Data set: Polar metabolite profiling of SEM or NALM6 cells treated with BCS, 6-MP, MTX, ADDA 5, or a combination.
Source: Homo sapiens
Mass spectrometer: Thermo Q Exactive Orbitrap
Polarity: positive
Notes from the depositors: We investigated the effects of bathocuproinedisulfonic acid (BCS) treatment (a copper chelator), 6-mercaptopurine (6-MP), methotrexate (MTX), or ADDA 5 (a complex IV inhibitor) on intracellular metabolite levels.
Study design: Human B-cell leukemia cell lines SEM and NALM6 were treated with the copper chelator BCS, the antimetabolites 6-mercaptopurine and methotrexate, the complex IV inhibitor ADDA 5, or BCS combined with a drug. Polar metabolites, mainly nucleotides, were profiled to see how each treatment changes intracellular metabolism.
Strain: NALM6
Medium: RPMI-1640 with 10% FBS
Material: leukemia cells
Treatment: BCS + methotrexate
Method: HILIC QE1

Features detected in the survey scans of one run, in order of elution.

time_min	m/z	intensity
8.70	234.097	5.8e5
8.70	413.064	4.9e5
8.70	437.092	4.4e5
8.70	250.998	4.0e5
8.70	154.050	3.8e5
8.70	166.061	3.5e5
8.70	454.118	3.4e5
8.70	279.082	3.3e5
8.70	505.099	2.9e5
8.70	379.059	2.9e5
8.70	155.010	2.8e5
8.70	336.139	2.7e5
8.70	237.108	2.7e5
8.70	190.048	2.6e5
8.70	146.980	2.4e5
8.70	953.152	2.4e5
8.70	315.079	2.4e5
8.70	328.109	1.9e5
8.70	448.048	1.7e5
8.70	311.050	1.5e5
8.70	283.078	1.4e5
8.70	216.984	1.4e5
8.70	351.043	1.3e5
8.70	128.070	1.2e5
8.70	179.081	1.1e5
8.70	122.060	1.1e5
8.70	671.075	1.1e5
8.70	277.055	1.0e5
8.70	442.037	9.8e4
8.70	87.055	7.9e4
8.70	182.044	7.9e4
8.73	150.055	1.6e5
8.73	170.081	8.6e4
8.73	84.055	8.4e4
8.76	123.079	5.5e5
8.76	140.082	4.6e5
8.76	139.074	2.5e5
8.76	321.045	1.8e5
8.76	126.087	1.2e5
8.78	378.150	1.4e5
8.78	388.997	1.4e5
8.78	346.069	1.2e5
8.78	352.320	1.0e5
8.81	489.114	4.3e5
8.81	163.058	3.0e5
8.81	275.134	2.3e5
8.81	141.138	1.1e5
8.81	147.091	8.6e4
8.84	256.093	5.1e5
8.84	302.086	3.6e5
8.84	160.060	2.0e5
8.84	493.075	1.7e5
8.84	196.006	1.6e5
8.84	124.039	1.4e5
8.84	370.167	1.2e5
8.84	169.097	7.4e4
8.86	245.113	8.1e5
8.86	339.069	6.8e5
8.86	258.037	3.4e5
8.86	602.155	2.7e5
8.86	321.053	2.2e5
8.86	350.015	2.0e5
8.86	537.191	1.2e5
8.86	168.029	1.0e5
8.86	339.121	1.0e5
8.86	445.177	1.0e5
8.86	428.384	9.2e4
8.86	238.082	7.9e4
8.89	141.065	7.6e5
8.89	273.119	6.4e5
8.89	123.079	5.3e5
8.89	237.163	1.4e5
8.89	91.724	7.8e4
8.92	166.077	7.3e5
8.92	277.150	4.5e5
8.92	386.162	1.7e5
8.92	480.122	1.6e5
8.92	187.071	1.5e5
8.92	722.508	1.4e5
8.92	378.169	1.3e5
8.92	410.374	1.3e5
8.92	270.044	1.3e5
8.92	136.112	1.3e5
8.92	652.052	1.2e5
8.92	146.165	1.2e5
8.92	158.165	1.2e5
8.92	394.145	1.1e5
8.92	419.113	1.0e5
8.92	393.102	9.8e4
8.92	234.148	9.3e4
8.92	199.144	8.6e4
8.94	212.043	4.0e5
8.94	178.050	3.1e5
8.94	337.040	2.3e5
8.97	166.062	7.1e5
8.97	450.018	3.1e5
8.97	166.057	2.0e5
8.97	166.050	1.8e5
8.97	630.070	1.6e5
8.97	166.093	1.5e5
8.97	176.082	1.5e5
8.97	282.035	1.5e5
8.97	150.127	1.2e5
8.97	124.101	1.1e5
9.00	260.052	6.9e5
9.00	205.082	4.7e5
9.00	276.118	4.2e5
9.00	248.123	3.2e5
9.00	166.081	3.1e5
9.00	166.129	3.0e5
9.00	166.084	2.6e5
9.00	384.093	2.4e5
9.00	72.044	2.1e5
9.00	289.102	2.0e5
9.00	366.083	1.7e5
9.00	74.023	1.6e5
9.00	152.070	1.3e5
9.00	377.118	1.3e5
9.00	189.087	1.1e5
9.00	290.240	1.1e5
9.00	362.119	9.4e4
9.00	274.091	8.2e4
9.00	213.159	8.2e4
9.02	167.068	7.0e5
9.02	608.088	6.5e5
9.02	138.055	4.5e5
9.02	204.086	3.6e5
9.02	310.112	3.1e5
9.02	615.153	3.0e5
9.02	351.103	2.7e5
9.02	228.050	1.8e5
9.02	163.050	1.7e5
9.02	117.102	1.5e5
9.02	148.066	1.4e5
9.02	118.050	1.3e5
9.02	172.071	1.2e5
9.02	306.129	1.2e5
9.02	124.071	8.7e4
9.05	184.066	4.1e5
9.05	166.014	3.8e5
9.05	358.097	2.5e5
9.05	200.055	1.6e5
9.05	148.054	1.6e5
9.05	211.071	1.5e5
9.05	272.076	1.4e5
9.05	154.061	1.2e5
9.05	150.026	8.7e4
9.08	112.050	4.2e5
9.08	131.085	1.0e5
9.10	255.064	4.1e5
9.10	184.082	3.7e5
9.10	124.050	3.2e5
9.10	113.023	3.1e5
9.10	324.059	3.0e5
9.10	403.118	2.6e5
9.10	124.096	2.0e5
9.10	352.087	1.9e5
9.10	255.008	1.9e5
9.10	786.599	1.6e5
9.10	247.087	1.6e5
9.10	217.082	1.6e5
9.10	103.039	1.6e5
9.10	365.119	1.4e5
9.10	537.191	1.3e5
9.10	157.060	1.3e5
9.10	282.081	1.2e5
9.10	341.097	1.2e5
9.10	174.997	1.2e5
9.10	274.055	1.2e5
9.10	360.092	1.1e5
9.10	356.167	1.0e5
9.10	172.141	1.0e5
9.10	138.091	9.6e4
9.13	174.039	8.2e5
9.13	428.083	7.1e5
9.13	265.102	6.0e5
9.13	276.071	5.6e5
9.13	319.077	5.6e5
9.13	303.082	5.5e5
9.13	354.102	5.4e5
9.13	338.119	5.3e5
9.13	146.044	5.0e5
9.13	264.071	4.5e5
9.13	380.167	4.3e5
9.13	760.584	4.3e5
9.13	208.045	4.3e5
9.13	248.076	4.2e5
9.13	203.066	4.1e5
9.13	324.092	4.0e5
9.13	386.119	3.9e5
9.13	308.097	3.9e5
9.13	348.070	3.8e5
9.13	268.102	3.7e5
9.13	320.061	3.7e5
9.13	251.087	3.5e5
9.13	235.092	3.4e5
9.13	238.092	3.2e5
9.13	218.065	3.1e5
9.13	215.102	3.0e5
9.13	391.134	3.0e5
